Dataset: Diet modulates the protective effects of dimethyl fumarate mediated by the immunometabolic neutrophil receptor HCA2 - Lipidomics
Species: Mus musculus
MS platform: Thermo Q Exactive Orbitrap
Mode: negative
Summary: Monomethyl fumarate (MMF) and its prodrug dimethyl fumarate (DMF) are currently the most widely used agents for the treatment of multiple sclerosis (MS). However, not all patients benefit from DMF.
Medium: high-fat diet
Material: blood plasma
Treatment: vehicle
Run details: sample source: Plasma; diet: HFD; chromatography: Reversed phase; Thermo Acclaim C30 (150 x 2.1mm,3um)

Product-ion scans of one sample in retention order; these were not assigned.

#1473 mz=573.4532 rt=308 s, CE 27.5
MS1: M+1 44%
# Mass	abundance %
58.918	6
91.973	10
91.978	14
353.241	8
555.440	17
573.453	100

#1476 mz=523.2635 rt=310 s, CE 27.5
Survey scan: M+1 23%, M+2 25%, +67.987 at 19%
# Mass	abundance %
53.031	7
70.040	8
91.972	8
91.977	21
162.832	10
256.260	9
269.192	8
447.048	12
465.304	100
523.265	24

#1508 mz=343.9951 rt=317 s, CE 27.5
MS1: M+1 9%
# Mass	abundance %
53.987	10
54.061	10
69.007	11
86.886	13
91.975	24
104.930	12
227.984	24
252.025	13
256.017	37
265.189	13
274.025	16
300.005	100
343.995	66

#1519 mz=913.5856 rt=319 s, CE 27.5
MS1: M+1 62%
# Mass	abundance %
91.973	39
157.867	16
220.275	13
257.154	23
464.922	17
785.207	16
838.528	13
913.581	100

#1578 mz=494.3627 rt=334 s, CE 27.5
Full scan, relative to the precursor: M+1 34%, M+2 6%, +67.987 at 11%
# Mass	abundance %
54.931	6
75.990	5
91.977	13
96.922	6
140.014	8
433.307	11
494.361	100

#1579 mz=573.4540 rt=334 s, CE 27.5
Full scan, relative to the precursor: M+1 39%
# Mass	abundance %
52.984	4
91.978	11
206.100	6
347.777	7
353.820	8
385.324	7
406.831	7
555.445	17
573.452	100

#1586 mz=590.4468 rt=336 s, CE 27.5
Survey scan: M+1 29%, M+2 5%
# Mass	abundance %
69.894	4
91.973	9
91.979	7
121.967	5
160.122	4
188.216	5
350.239	10
365.342	10
471.793	5
542.264	5
590.446	100

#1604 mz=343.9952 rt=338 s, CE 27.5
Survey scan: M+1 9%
# Mass	abundance %
57.929	11
91.972	20
91.977	22
103.922	25
122.973	12
137.121	13
147.855	14
180.178	12
227.987	23
256.016	51
297.740	14
300.006	100
343.997	55

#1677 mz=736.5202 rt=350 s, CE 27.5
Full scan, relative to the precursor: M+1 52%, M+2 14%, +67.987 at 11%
# Mass	abundance %
91.973	1
91.978	1
198.044	1
256.232	1
353.832	1
460.780	1
647.878	1
736.520	100

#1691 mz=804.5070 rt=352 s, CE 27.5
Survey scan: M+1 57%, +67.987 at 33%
# Mass	abundance %
64.938	18
91.976	45
97.869	19
172.945	20
258.059	20
320.782	20
373.089	20
500.106	21
520.599	22
727.477	24
736.525	100

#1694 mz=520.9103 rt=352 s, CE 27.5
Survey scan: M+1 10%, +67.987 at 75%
# Mass	abundance %
54.998	43
91.976	100
252.169	47
442.843	50
511.346	53

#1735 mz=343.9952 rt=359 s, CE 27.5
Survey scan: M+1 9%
# Mass	abundance %
91.976	26
208.115	19
210.044	17
245.996	19
256.015	59
271.925	21
279.347	18
300.005	100
343.994	59

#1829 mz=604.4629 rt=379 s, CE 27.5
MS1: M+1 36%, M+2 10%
# Mass	abundance %
91.974	19
91.979	7
93.909	6
193.091	6
422.797	6
423.227	6
502.436	7
604.463	100

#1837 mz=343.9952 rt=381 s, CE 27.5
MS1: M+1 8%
# Mass	abundance %
64.995	13
91.974	27
103.922	22
158.964	19
248.099	18
256.015	57
300.005	100
341.704	18
343.996	67

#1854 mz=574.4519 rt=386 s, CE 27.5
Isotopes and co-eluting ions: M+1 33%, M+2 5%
# Mass	abundance %
91.972	2
91.977	3
127.832	2
138.817	2
194.239	1
247.001	1
574.452	100

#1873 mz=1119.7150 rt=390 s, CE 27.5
# Mass	abundance %
91.976	100
164.941	17
205.161	40
222.906	16
397.147	18
441.078	19
465.217	24
683.380	21
901.552	27
1119.711	40

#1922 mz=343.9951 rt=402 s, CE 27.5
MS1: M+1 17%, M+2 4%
# Mass	abundance %
91.971	20
91.976	53
130.878	17
160.798	18
171.975	19
227.984	21
256.016	30
300.006	100
335.075	25
343.995	67

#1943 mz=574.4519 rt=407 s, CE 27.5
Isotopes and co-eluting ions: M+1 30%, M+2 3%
# Mass	abundance %
54.939	2
91.972	5
91.978	5
155.939	3
187.919	3
487.952	3
574.452	100

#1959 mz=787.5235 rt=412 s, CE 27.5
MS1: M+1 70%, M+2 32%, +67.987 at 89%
# Mass	abundance %
91.977	23
104.997	7
112.987	100
119.040	6
142.110	6
474.411	7
659.522	9
752.035	10

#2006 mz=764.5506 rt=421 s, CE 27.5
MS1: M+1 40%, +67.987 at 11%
# Mass	abundance %
84.919	2
84.949	2
84.954	5
91.972	9
91.979	6
112.114	2
177.140	3
279.232	5
303.233	6
511.802	3
534.742	2
541.134	3
764.551	100

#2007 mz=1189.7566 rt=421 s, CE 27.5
# Mass	abundance %
91.974	39
221.155	100
275.167	13
913.582	40
967.598	78
969.323	12

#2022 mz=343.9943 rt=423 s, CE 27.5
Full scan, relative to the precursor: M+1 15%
# Mass	abundance %
51.063	14
91.973	100
91.979	60
103.922	17
256.016	45
300.006	95
301.230	19
343.995	55

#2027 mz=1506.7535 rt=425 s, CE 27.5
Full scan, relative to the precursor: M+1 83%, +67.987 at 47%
# Mass	abundance %
105.173	17
113.006	19
113.221	18
116.674	18
124.601	19
164.521	20
223.462	19
306.082	67
324.920	21
328.066	31
358.728	19
577.293	20
654.506	23
1063.682	54
1370.764	100
1393.775	25

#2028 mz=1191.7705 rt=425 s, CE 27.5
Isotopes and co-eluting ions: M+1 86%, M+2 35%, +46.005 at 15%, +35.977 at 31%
# Mass	abundance %
91.975	100
137.022	17
205.161	32
221.155	100
277.181	62
389.234	42
479.265	19
491.263	21
533.276	55
552.118	20
573.367	17
607.403	54
697.429	33
751.444	47
784.430	18
811.215	21
915.595	42
969.605	56

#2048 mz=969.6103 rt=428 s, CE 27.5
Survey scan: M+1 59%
# Mass	abundance %
91.973	66
91.979	37
95.014	40
134.880	19
205.161	37
281.754	17
533.274	100
556.668	17
627.037	19
653.632	19
751.439	49
832.356	26
969.614	31

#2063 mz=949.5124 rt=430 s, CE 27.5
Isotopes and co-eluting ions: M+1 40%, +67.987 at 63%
# Mass	abundance %
91.974	7
112.987	100
180.974	9
278.086	5
341.658	4
930.995	4

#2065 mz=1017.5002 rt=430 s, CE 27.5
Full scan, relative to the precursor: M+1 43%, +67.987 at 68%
# Mass	abundance %
89.995	5
91.977	29
112.987	100
180.974	10
248.961	9
254.752	6
397.251	6
789.690	7

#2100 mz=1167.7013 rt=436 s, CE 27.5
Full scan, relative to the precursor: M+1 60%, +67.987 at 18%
# Mass	abundance %
87.009	32
91.973	100
91.980	36
112.987	27
278.931	24
306.082	64
504.384	24
564.097	23
617.405	26
856.166	29

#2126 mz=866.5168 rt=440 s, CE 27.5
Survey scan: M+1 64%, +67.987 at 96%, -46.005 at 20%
# Mass	abundance %
91.975	100
96.941	22
112.987	96
436.999	24
640.519	24
679.210	29
693.836	28

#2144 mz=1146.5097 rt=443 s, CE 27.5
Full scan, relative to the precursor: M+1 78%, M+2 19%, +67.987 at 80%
# Mass	abundance %
91.977	15
112.987	100
126.114	7
180.974	10
253.949	7
255.073	7
316.145	9
333.930	8
378.729	9
530.628	9
531.039	8
634.383	9
680.719	9
787.461	8

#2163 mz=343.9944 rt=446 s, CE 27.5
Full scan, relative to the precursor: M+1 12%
# Mass	abundance %
91.977	100
140.166	26
300.005	88
343.993	41

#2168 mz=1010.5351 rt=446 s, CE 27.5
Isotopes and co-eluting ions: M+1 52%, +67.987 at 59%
# Mass	abundance %
91.974	15
91.979	5
112.987	100
190.245	6
230.979	4
433.657	5
437.422	5
630.483	6
916.990	7

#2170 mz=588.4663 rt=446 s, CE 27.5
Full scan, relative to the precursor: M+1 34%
# Mass	abundance %
91.975	7
111.961	2
142.161	2
170.872	6
358.252	2
588.467	100

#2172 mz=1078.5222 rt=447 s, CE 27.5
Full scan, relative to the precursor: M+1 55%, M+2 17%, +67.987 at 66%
# Mass	abundance %
91.976	34
112.987	100
180.974	9
236.154	6
245.105	6
322.676	6
359.698	6
374.255	6
433.751	7
436.773	7
825.982	6

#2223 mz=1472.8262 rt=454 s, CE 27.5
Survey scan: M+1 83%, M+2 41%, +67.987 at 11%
# Mass	abundance %
113.026	11
128.940	7
158.047	27
194.227	9
306.083	100
608.520	10
1165.720	22
1247.982	12
1472.821	74

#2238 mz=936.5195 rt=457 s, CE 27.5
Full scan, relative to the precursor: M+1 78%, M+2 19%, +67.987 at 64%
# Mass	abundance %
65.984	5
91.976	23
112.987	100
327.850	5
457.374	6

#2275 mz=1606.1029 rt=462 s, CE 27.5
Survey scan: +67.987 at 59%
# Mass	abundance %
231.133	5
253.218	24
254.222	6
258.609	5
279.233	100
280.236	24
296.452	5
303.233	61
304.237	13
346.131	6
498.931	5
504.312	7
532.197	6
673.530	7
740.521	12
741.529	10
790.543	16
1521.809	8

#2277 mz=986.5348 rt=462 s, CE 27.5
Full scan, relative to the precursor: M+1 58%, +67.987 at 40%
# Mass	abundance %
91.975	13
112.987	100

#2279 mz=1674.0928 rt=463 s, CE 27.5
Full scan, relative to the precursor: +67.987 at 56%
# Mass	abundance %
126.859	43
127.753	46
135.977	45
159.843	52
205.540	62
218.969	60
222.925	58
239.280	60
279.235	91
339.291	71
384.051	89
397.982	82
523.124	74
1031.909	92
1032.128	97
1123.789	100

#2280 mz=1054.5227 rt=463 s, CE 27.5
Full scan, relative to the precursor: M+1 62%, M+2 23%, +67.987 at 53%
# Mass	abundance %
83.896	6
91.976	31
112.987	100
120.904	7
180.973	8
277.949	6
376.683	7
524.202	7

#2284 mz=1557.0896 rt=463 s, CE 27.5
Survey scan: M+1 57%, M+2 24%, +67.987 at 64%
# Mass	abundance %
111.169	12
114.374	11
127.846	12
139.058	14
141.228	13
159.395	15
192.613	15
253.218	34
279.233	100
280.236	36
337.742	18
740.514	27
808.809	25
900.229	24

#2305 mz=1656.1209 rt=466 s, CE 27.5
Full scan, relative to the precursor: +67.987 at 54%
# Mass	abundance %
209.703	5
259.244	7
265.300	4
270.556	5
279.233	55
281.996	4
303.233	100
426.462	6
501.882	5
504.311	7
622.109	5
719.751	6
790.542	38
941.838	7
1331.428	8
1441.831	6
1536.827	6

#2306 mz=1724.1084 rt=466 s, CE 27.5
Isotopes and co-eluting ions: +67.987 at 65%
# Mass	abundance %
161.717	26
191.075	32
222.389	30
229.289	29
279.235	43
303.234	100
312.200	40
333.580	44
531.997	37
616.654	40

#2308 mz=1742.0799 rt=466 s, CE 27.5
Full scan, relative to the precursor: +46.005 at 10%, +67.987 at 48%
# Mass	abundance %
140.645	50
158.154	46
173.020	43
178.402	45
179.610	46
316.452	68
385.535	69
600.392	69
1509.146	100

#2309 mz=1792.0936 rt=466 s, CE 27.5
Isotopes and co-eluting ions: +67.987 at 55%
# Mass	abundance %
138.388	35
182.834	47
219.986	46
220.878	53
253.480	52
266.518	50
543.403	78
572.432	66
604.241	63
1558.099	96
1605.550	100

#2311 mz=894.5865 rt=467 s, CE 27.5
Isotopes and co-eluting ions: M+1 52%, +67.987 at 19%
# Mass	abundance %
62.914	6
64.085	6
89.025	100
91.971	17
91.977	65
143.854	7
149.151	7
303.233	19

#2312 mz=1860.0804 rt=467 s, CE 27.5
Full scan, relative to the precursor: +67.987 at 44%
# Mass	abundance %
143.056	53
164.953	62
167.243	60
238.651	68
251.522	75
269.970	74
285.979	100
340.178	94
398.842	77
434.958	82
509.126	96

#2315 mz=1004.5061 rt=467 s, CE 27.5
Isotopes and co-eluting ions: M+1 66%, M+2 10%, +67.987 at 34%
# Mass	abundance %
71.039	8
91.974	62
112.980	13
112.987	100
153.934	11
305.024	10
407.158	10
459.740	12
474.977	11
838.709	12
946.717	12

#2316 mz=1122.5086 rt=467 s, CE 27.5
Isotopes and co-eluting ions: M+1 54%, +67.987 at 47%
# Mass	abundance %
91.976	58
93.897	8
112.987	100
139.093	9
180.975	13
205.896	11
668.670	11
678.251	10

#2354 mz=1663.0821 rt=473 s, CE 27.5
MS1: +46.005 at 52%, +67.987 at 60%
# Mass	abundance %
139.703	14
206.975	17
241.013	50
255.233	54
303.234	52
468.734	23
487.539	26
553.279	32
686.747	23
830.684	23
857.514	96
858.525	100
1224.507	24
1304.640	25

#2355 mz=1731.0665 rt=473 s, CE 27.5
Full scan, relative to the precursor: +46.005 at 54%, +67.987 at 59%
# Mass	abundance %
149.233	14
186.540	15
193.067	17
210.033	14
255.233	21
303.233	22
366.335	18
538.893	18
612.967	20
857.522	100
858.521	41
1142.362	22
1234.560	21
1689.731	26

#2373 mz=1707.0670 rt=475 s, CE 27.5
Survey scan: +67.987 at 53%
# Mass	abundance %
131.022	8
197.961	11
199.225	12
241.012	31
255.233	23
264.673	14
303.234	32
325.991	16
330.246	12
391.229	26
546.133	13
857.522	100
858.522	49

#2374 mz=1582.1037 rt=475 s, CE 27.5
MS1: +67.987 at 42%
# Mass	abundance %
113.601	5
253.217	13
279.233	100
383.856	9
393.681	9
766.541	22
1443.249	13
1477.474	14
1536.855	12

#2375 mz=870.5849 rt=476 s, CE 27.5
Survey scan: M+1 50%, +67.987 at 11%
# Mass	abundance %
75.018	5
89.025	100
91.973	37
91.979	16
106.017	6
279.232	22
385.058	6
445.089	7
813.071	7

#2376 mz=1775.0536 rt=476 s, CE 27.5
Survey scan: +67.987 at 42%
# Mass	abundance %
127.011	10
135.439	13
202.316	15
241.014	23
255.234	41
303.233	26
368.056	17
391.224	20
562.759	21
586.236	19
857.524	100
858.526	75
880.005	23
1602.164	24

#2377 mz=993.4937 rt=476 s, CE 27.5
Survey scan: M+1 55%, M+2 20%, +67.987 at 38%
# Mass	abundance %
91.973	78
91.979	49
110.078	22
241.012	56
255.234	48
303.233	32
509.056	26
553.278	38
857.520	100
900.064	30

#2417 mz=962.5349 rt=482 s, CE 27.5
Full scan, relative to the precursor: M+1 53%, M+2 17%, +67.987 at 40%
# Mass	abundance %
91.972	15
91.979	12
112.987	100
217.746	5
749.733	4

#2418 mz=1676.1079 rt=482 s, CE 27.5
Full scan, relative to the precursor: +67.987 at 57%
# Mass	abundance %
194.378	47
227.002	46
227.082	58
246.089	66
279.234	85
539.214	70
811.937	87
870.502	67
1191.844	100
1206.103	80
1289.761	91
1587.735	86

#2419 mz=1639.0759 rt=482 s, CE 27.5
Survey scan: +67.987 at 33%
# Mass	abundance %
115.929	10
158.739	17
202.635	15
259.025	15
283.666	16
303.233	33
322.292	18
405.932	19
512.627	18
785.603	20
833.524	24
857.518	100

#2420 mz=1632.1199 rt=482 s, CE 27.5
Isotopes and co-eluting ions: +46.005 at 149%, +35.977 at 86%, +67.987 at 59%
# Mass	abundance %
135.576	11
176.187	13
183.358	12
279.233	100
303.233	29
324.690	21
329.247	26
448.045	20
933.400	21
943.319	23

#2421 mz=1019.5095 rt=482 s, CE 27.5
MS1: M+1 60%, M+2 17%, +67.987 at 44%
# Mass	abundance %
71.921	9
91.977	100
152.997	7
241.012	13
281.249	26
303.232	23
312.280	8
393.112	9
417.243	9
883.536	46

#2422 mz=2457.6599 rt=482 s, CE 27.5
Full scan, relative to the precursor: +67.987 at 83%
# Mass	abundance %
239.726	39
261.764	50
279.233	100
441.809	52
533.956	52
835.058	61
1063.165	63

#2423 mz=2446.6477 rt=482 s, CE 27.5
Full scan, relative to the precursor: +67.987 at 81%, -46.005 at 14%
# Mass	abundance %
179.142	18
200.902	16
227.767	19
241.015	29
250.383	19
281.249	38
285.692	20
303.233	44
525.605	30
609.188	30
883.534	100
1072.827	26
1738.540	33
1913.771	30

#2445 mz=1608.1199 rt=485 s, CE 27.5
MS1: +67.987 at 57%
# Mass	abundance %
219.784	4
238.419	4
279.202	5
279.233	100
342.150	4
504.310	4
766.537	20
1223.811	5

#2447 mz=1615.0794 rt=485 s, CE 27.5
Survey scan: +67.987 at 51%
# Mass	abundance %
127.505	10
152.996	13
183.401	13
202.855	15
241.012	55
255.233	55
260.195	17
270.762	16
279.233	37
425.932	20
553.280	26
833.518	100
834.527	89
890.722	21
976.669	21
1141.162	27
1222.110	24

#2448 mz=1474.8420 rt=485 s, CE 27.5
# Mass	abundance %
123.000	16
221.125	16
306.084	100
337.865	17
616.711	19
660.671	21
699.110	18
731.133	21
779.535	20
1474.839	68

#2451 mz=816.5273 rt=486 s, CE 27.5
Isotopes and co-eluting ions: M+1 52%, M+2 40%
# Mass	abundance %
91.973	18
91.979	19
109.901	8
183.146	9
279.233	100
292.822	9
303.232	28
305.249	16
401.780	8
569.981	9

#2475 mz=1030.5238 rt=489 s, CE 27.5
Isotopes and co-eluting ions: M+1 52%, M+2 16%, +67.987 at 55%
# Mass	abundance %
85.096	6
85.865	6
91.973	23
112.987	100
149.149	6
627.930	6

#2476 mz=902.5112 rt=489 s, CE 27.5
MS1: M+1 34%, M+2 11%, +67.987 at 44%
# Mass	abundance %
74.907	11
91.975	66
152.997	12
223.002	14
241.012	22
255.234	15
262.076	14
269.035	12
279.232	31
303.231	20
304.236	30
391.231	14
392.228	14
456.953	15
590.013	14
685.176	12
834.525	100
850.331	13

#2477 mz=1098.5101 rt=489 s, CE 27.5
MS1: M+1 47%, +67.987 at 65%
# Mass	abundance %
91.975	35
91.980	10
112.987	100
180.072	11
180.975	11
200.241	9
354.898	9
433.345	10
564.285	11
602.570	13

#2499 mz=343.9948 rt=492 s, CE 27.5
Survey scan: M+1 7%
# Mass	abundance %
52.967	26
91.977	52
117.081	32
227.985	32
256.017	35
300.006	59
343.995	100

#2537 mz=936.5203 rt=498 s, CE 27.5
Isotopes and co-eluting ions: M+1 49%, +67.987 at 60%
# Mass	abundance %
69.951	6
91.977	26
112.987	100
160.044	6
461.665	7
589.265	7
734.125	8

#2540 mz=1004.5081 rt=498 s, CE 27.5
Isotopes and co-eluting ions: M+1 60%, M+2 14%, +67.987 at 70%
# Mass	abundance %
91.975	35
112.987	100
363.880	10
515.339	10
659.419	10

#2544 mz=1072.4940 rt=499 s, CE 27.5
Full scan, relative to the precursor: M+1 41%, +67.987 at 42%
# Mass	abundance %
90.116	16
91.978	59
112.987	100
180.974	19
229.160	16
248.963	21
315.115	16
424.271	18
457.711	17
